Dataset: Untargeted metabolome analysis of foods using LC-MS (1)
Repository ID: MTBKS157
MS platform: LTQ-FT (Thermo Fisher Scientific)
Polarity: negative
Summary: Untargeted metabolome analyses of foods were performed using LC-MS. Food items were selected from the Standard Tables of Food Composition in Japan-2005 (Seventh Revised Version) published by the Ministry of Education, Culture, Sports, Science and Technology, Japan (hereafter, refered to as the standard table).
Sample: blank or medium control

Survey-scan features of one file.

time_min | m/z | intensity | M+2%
94.86 | 788.474 | 6.7e2 | -
94.90 | 878.382 | 1.6e3 | -
94.90 | 796.437 | 6.9e2 | -
94.90 | 480.923 | 6.7e2 | -
94.90 | 855.454 | 5.9e2 | -
94.94 | 799.431 | 1.5e3 | -
94.94 | 556.183 | 1.4e3 | -
94.94 | 848.427 | 1.3e3 | -
94.94 | 602.134 | 1.2e3 | -
94.94 | 865.408 | 1.1e3 | -
94.94 | 812.451 | 9.9e2 | -
94.94 | 424.934 | 9.5e2 | -
94.94 | 840.411 | 9.5e2 | -
94.94 | 800.445 | 8.6e2 | -
94.99 | 522.119 | 9.7e2 | -
94.99 | 343.231 | 8.0e2 | -
94.99 | 850.423 | 7.3e2 | -
94.99 | 225.222 | 6.6e2 | -
94.99 | 421.263 | 5.9e2 | -
95.04 | 534.127 | 1.4e3 | -
95.04 | 486.143 | 7.5e2 | -
95.04 | 570.085 | 6.6e2 | -
95.08 | 690.504 | 1.5e3 | -
95.08 | 536.099 | 1.2e3 | -
95.08 | 394.578 | 9.2e2 | -
95.08 | 552.405 | 9.1e2 | -
95.08 | 424.927 | 8.3e2 | -
95.08 | 840.473 | 7.0e2 | -
95.13 | 780.462 | 2.2e3 | -
95.13 | 1354.019 | 2.0e3 | -
95.13 | 868.468 | 1.6e3 | -
95.13 | 804.470 | 1.5e3 | -
95.13 | 846.455 | 1.5e3 | -
95.13 | 826.431 | 1.5e3 | -
95.13 | 613.782 | 1.3e3 | -
95.13 | 872.419 | 1.2e3 | -
95.13 | 789.146 | 1.1e3 | -
95.13 | 575.144 | 1.0e3 | -
95.13 | 801.431 | 1.0e3 | -
95.13 | 588.154 | 8.9e2 | -
